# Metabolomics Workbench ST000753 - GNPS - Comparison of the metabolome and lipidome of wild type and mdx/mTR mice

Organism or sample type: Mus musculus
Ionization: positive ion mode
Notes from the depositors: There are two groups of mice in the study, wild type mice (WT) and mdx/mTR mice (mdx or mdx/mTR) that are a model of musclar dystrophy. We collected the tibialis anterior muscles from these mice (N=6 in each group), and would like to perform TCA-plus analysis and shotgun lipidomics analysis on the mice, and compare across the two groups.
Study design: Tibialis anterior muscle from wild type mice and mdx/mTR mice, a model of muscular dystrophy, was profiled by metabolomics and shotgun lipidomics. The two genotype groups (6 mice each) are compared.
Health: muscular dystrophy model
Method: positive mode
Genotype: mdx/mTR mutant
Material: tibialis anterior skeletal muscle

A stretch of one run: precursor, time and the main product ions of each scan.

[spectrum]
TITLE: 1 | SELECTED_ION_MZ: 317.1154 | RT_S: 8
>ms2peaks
59.0622   40
60.0823   31
98.9768   64
102.0924   13
112.9236   18
154.9364   14
196.9202   20
214.9550   38
216.9486   12
240.1266   13
256.9626   584
257.9643   40
258.2547   29
272.9572   14
274.9750   45
275.9398   21
282.2150   14
282.2415   12
282.2527   40
298.8904   51
299.2043   19
300.1559   27
300.2513   32
317.1154   1000

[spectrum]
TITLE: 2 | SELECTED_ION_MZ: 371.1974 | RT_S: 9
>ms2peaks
59.0625   620
88.1097   28
101.0597   14
111.0625   13
123.0850   17
128.9565   17
129.0529   90
147.0645   57
166.9479   27
235.0024   25
241.1851   32
244.9371   58
249.0295   15
249.0774   19
264.9745   20
267.0168   15
268.2586   25
268.2766   40
268.9748   143
290.2440   16
292.9531   16
311.0191   22
311.1597   16
326.9162   28
352.9537   17
354.2556   23
355.0663   23
355.2168   16
356.2188   23
371.1935   1000

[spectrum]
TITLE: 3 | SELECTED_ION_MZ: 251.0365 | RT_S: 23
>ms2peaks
94.9344   32
108.0107   95
112.8983   60
114.8899   320
116.8905   142
126.0208   784
136.9391   38
138.9339   67
149.0233   137
149.0683   30
150.9763   115
152.9787   97
166.9576   63
167.9492   32
168.9485   1000
192.0625   118
193.0115   85
193.0900   45
251.0387   506

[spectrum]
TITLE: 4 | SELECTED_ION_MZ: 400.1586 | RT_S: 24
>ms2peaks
136.9397   364
137.9431   141
201.9333   703
203.9299   1000
218.9426   178
219.9479   157
234.9181   64
235.9202   39
299.9112   204
300.9461   127
301.9091   630
301.9486   302
302.1393   23
316.9220   57
317.9239   181
318.0462   37
318.1195   61

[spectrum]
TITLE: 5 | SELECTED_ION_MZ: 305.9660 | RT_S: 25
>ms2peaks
109.9162   104
165.9649   117
189.9755   31
207.9881   1000
305.9645   205

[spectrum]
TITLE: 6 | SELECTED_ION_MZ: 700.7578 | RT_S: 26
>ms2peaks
112.8946   53
136.9384   80
210.8719   92
234.9160   229
292.8783   21
308.8488   646
332.8943   276
406.8256   217
430.8716   38
504.8014   696
528.8355   25
528.8574   30
602.7829   1000
700.7577   477

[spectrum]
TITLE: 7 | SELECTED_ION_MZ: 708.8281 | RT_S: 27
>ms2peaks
136.9395   148
218.9434   111
234.9171   421
316.9202   444
317.0406   70
332.8946   550
414.8968   404
415.0201   41
430.8701   81
512.8755   748
512.9973   36
528.8486   134
610.7426   32
610.8510   1000
610.9682   27
626.8295   24
708.8267   787

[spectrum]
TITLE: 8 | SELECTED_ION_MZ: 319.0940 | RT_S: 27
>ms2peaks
94.9297   22
122.9240   48
136.9393   333
138.9382   350
218.9428   111
220.9018   72
220.9400   181
221.0233   10
234.9165   87
236.9153   114
274.9148   38
319.0970   1000

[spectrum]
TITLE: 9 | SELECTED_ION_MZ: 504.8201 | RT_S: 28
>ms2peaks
112.8950   271
136.9392   251
210.8710   201
226.9856   32
234.9158   294
308.8499   1000
309.0433   30
309.0893   22
332.8944   265
346.9185   21
406.8290   231
444.8934   30

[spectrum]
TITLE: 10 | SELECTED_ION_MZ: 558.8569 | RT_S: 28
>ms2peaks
112.8954   125
114.8903   113
136.9404   337
136.9756   118
166.9501   714
176.8726   186
234.9174   534
264.7528   108
264.9261   430
284.8065   78
286.8025   196
288.7925   94
294.8726   153
294.9348   84
303.0127   127
308.8553   105
310.8456   186
318.9514   130
332.8952   461
362.7246   86
362.7375   88
362.9044   1000
376.9264   199
378.8842   148
378.9470   116
392.9084   203
394.9109   210
400.9025   146
416.6841   135
460.7090   184
460.8854   273
460.9213   142
460.9728   106
514.6820   135
514.9170   146
558.8597   903

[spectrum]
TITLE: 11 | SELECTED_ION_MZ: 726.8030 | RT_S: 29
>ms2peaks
112.8927   218
136.9364   75
176.8688   305
176.8794   165
218.9475   76
234.9229   339
236.9138   272
308.8540   101
332.8925   798
334.8048   70
334.8622   94
334.8954   620
372.8292   161
372.8459   74
425.1326   524
425.1656   106
426.1350   185
427.1484   79
430.8757   80
432.8491   373
470.8006   167
470.8251   194
528.8398   206
530.6476   89
530.8220   118
530.8527   339
568.7695   214
568.8057   153
626.9047   128
628.7126   96
628.7748   273
628.8119   1000
666.7407   165
666.7692   307
666.8005   368
696.7241   101

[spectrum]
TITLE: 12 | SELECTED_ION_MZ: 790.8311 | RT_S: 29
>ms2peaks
112.8961   56
136.9371   67
176.8767   102
234.9123   128
316.9140   179
316.9307   183
318.8967   68
332.8965   439
338.8554   53
387.1787   75
398.9225   134
404.2021   48
414.8943   146
425.1359   158
496.8935   213
528.8317   66
550.9243   67
564.8104   91
594.7675   70
594.8021   70
594.8741   674
605.5404   448
610.8273   281
610.8517   103
610.8757   137
618.8469   71
626.7880   48
649.5261   73
662.8164   74
690.8076   101
692.8622   252
728.6994   52
730.6038   129
730.6705   194
730.7487   155
790.8275   1000

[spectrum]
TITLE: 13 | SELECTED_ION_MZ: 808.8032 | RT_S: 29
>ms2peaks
136.9408   234
184.0736   315
234.9142   314
236.9076   260
318.9214   169
334.9126   232
356.8643   279
416.9002   172
425.1380   217
432.8394   307
448.9370   179
454.8430   270
512.8874   143
514.8846   144
530.8414   510
552.8178   298
570.8306   202
610.8534   156
612.7333   261
612.7665   366
612.8438   418
626.7775   211
626.8499   158
628.8237   370
650.8055   269
710.6200   225
710.7358   169
710.8022   1000
746.6549   231
748.6777   779
748.7318   202
748.7661   346
748.7870   433
748.9051   404
808.7935   231

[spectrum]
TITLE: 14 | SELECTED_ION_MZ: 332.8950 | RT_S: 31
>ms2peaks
136.9392   1000
234.1757   22
234.9166   942
332.8951   333

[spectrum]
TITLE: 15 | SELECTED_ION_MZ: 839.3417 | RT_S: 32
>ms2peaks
425.1357   475
453.1666   1000
839.3408   130

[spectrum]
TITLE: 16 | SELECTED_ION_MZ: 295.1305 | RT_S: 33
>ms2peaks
81.0667   15
94.9272   19
95.0848   25
97.0627   17
112.8961   26
114.8917   80
133.0647   114
136.9391   120
149.0224   84
149.1332   24
151.0658   14
157.0578   14
158.0561   42
159.1115   39
161.1122   14
162.1012   29
165.1296   28
166.9544   14
175.1076   22
193.1225   27
205.1295   16
212.0249   20
221.1087   56
221.1201   37
235.0504   56
239.1275   30
249.2193   71
253.0948   13
254.0804   18
259.1616   78
259.2147   18
277.1478   28
277.2141   325
278.1346   56
278.1687   14
295.1319   1000

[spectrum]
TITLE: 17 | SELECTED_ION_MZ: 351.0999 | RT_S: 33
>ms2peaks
88.1077   20
112.8993   6
133.0627   6
136.9395   40
178.8669   11
208.9658   15
252.9125   8
252.9243   31
253.0776   29
253.1072   8
253.1254   34
266.1453   13
269.0811   9
269.1297   39
269.1529   22
284.2145   9
290.8342   18
291.1316   13
316.1862   14
351.1024   1000

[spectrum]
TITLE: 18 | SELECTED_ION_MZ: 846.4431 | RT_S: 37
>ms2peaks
119.0855   123
135.0805   44
281.1389   108
295.1184   33
397.2025   34
415.2115   1000
432.2380   534
846.4434   214

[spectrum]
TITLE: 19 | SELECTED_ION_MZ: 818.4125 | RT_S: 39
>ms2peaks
119.0848   98
135.0793   23
281.1375   49
387.1825   265
404.2066   141
415.2112   1000
432.2370   623
818.4114   499

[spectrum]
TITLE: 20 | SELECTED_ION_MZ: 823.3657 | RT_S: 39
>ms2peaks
409.1577   197
409.2181   21
437.1939   1000
453.1682   199
455.1665   28
823.3712   468

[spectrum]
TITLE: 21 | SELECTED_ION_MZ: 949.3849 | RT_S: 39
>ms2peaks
437.1919   22
453.1657   1000
475.1503   48
535.1656   331
867.3510   45
867.3965   22
889.3586   154
949.3750   345

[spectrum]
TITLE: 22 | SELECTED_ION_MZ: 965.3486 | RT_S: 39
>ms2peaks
453.1671   1000
491.1239   35
551.1442   281
867.3743   118
905.3308   84
965.3461   303

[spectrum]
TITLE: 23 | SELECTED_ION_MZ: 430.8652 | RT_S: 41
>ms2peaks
105.0663   25
119.0894   428
127.0432   74
129.0528   42
133.0637   996
135.0868   43
147.0663   60
151.0754   45
245.1101   38
263.1223   192
279.1243   280
281.1402   233
297.1333   733
328.9938   89
363.2602   23
413.1898   249
413.2131   341
414.1895   125
414.2211   125
415.2091   1000

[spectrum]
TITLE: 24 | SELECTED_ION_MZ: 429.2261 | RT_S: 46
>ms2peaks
59.0610   68
83.0487   94
91.0549   32
102.1274   28
105.0681   85
107.0848   41
119.0846   1000
129.0534   31
133.0614   47
133.1001   846
135.0800   86
149.0920   106
227.0478   83
257.0551   39
263.1298   28
279.1214   31
293.1403   24
295.1167   59
309.1451   22
309.1731   111
313.1180   533
327.0175   29
327.1446   81
331.1456   25
361.2794   26
369.1814   794
394.2818   48
411.1622   28
411.2195   28
412.2247   28
412.3178   56

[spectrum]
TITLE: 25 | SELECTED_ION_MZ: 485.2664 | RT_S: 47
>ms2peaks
71.0616   265
71.0950   6
88.1117   13
119.0830   7
283.1747   20
325.0816   7
425.1323   15
425.1642   9
467.3294   6
468.3633   8
483.6934   6
485.2666   1000

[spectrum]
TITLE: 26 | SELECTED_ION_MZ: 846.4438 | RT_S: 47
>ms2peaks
119.0855   89
135.0802   26
281.1385   73
397.2018   20
415.2118   1000
432.2388   308
846.4454   165

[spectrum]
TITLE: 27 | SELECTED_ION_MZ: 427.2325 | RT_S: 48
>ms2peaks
59.0623   184
325.1436   6
427.2365   1000

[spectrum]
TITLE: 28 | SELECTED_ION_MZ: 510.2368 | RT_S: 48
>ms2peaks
313.1308   24
331.1295   169
339.0494   22
377.0935   70
387.1864   88
387.2097   53
393.0887   20
394.0871   30
394.1066   23
395.1022   242
433.1555   121
450.1516   68
451.1661   901
493.2122   1000
510.2401   457

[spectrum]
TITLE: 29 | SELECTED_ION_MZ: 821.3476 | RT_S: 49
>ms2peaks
407.1393   136
407.1810   204
435.1601   28
437.1931   319
453.1679   1000

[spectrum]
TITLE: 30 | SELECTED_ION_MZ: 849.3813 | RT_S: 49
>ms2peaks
119.0844   32
415.2129   122
416.2162   202
417.2195   211
418.2231   101
432.2408   32
433.2433   66
434.2475   55
435.1607   1000
435.2479   39
437.1919   292
453.1676   152
849.3926   425

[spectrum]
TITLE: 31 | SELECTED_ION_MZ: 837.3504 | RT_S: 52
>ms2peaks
421.2165   35
422.2180   46
423.1566   646
423.2136   61
437.1955   65
439.1946   24
453.1664   1000
495.2164   60
652.5426   51

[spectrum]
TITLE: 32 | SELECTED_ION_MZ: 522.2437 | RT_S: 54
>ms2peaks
105.0696   22
260.9906   31
265.1071   26
337.0230   78
385.1635   38
393.0857   357
449.1496   1000
505.2190   211
522.2438   302

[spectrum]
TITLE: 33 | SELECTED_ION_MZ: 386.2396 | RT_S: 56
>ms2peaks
83.0492   51
88.1128   55
119.0848   30
133.0644   288
134.0688   65
145.1003   124
151.0750   52
157.1012   48
159.0805   21
159.1163   31
171.1134   67
173.0939   212
173.1301   89
175.0181   52
183.1173   75
189.1201   20
201.1240   123
215.1398   46
219.0983   99
219.1357   85
227.0501   45
251.1281   69
252.1305   115
257.0578   42
291.2342   26
313.1196   704
319.2262   40
333.2753   25
351.1930   45
351.2847   40
369.1805   1000
369.2549   39
369.3101   26

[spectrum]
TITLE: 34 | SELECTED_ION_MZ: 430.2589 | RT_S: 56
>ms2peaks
88.1128   1000
115.0742   194
119.0840   44
120.0876   29
133.0648   219
133.1030   24
134.0995   20
251.1301   69
263.1242   50
279.1222   169
313.1607   26
314.1234   23
349.2454   42
395.1775   53
395.2010   27
395.3141   34
413.1936   290
413.2271   147
430.2568   972

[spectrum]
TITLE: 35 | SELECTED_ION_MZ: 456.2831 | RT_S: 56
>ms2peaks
59.0617   1000
60.0643   77
88.1132   292
119.0841   132
156.1372   146
295.1929   71
397.1925   77
421.3304   66
439.2140   36
439.2503   135
439.3367   122

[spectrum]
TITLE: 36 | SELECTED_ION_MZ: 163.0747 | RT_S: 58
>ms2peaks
50.0217   26
51.0256   35
77.0398   441
105.0327   939
120.0791   23
163.0744   1000

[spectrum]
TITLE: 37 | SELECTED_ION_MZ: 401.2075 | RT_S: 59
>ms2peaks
59.0624   500
88.1131   214
89.1143   65
120.0867   12
133.0672   23
134.0681   14
160.1223   22
187.1169   19
233.1192   14
234.1208   17
296.9516   12
303.1369   12
319.1181   16
345.1352   21
366.3000   24
384.1895   38
384.2771   15
401.2086   1000

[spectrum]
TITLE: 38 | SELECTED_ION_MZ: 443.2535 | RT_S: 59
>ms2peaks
59.0633   292
101.1095   30
102.1259   7
119.0861   38
120.0917   14
147.1183   40
263.1208   29
291.1213   12
301.1423   13
318.3093   8
361.1790   22
382.2003   8
383.2184   20
398.2066   10
426.2302   9
426.2959   12
443.2553   1000

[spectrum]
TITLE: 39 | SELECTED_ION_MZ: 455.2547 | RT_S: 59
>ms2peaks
59.0627   197
119.0897   7
395.1454   6
397.2062   6
453.7321   10
455.2537   1000

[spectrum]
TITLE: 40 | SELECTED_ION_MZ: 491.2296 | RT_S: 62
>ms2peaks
59.0622   120
105.1077   9
345.8675   6
412.9903   24
414.2016   12
431.1880   25
431.2534   9
432.2194   59
473.2279   6
491.2357   1000
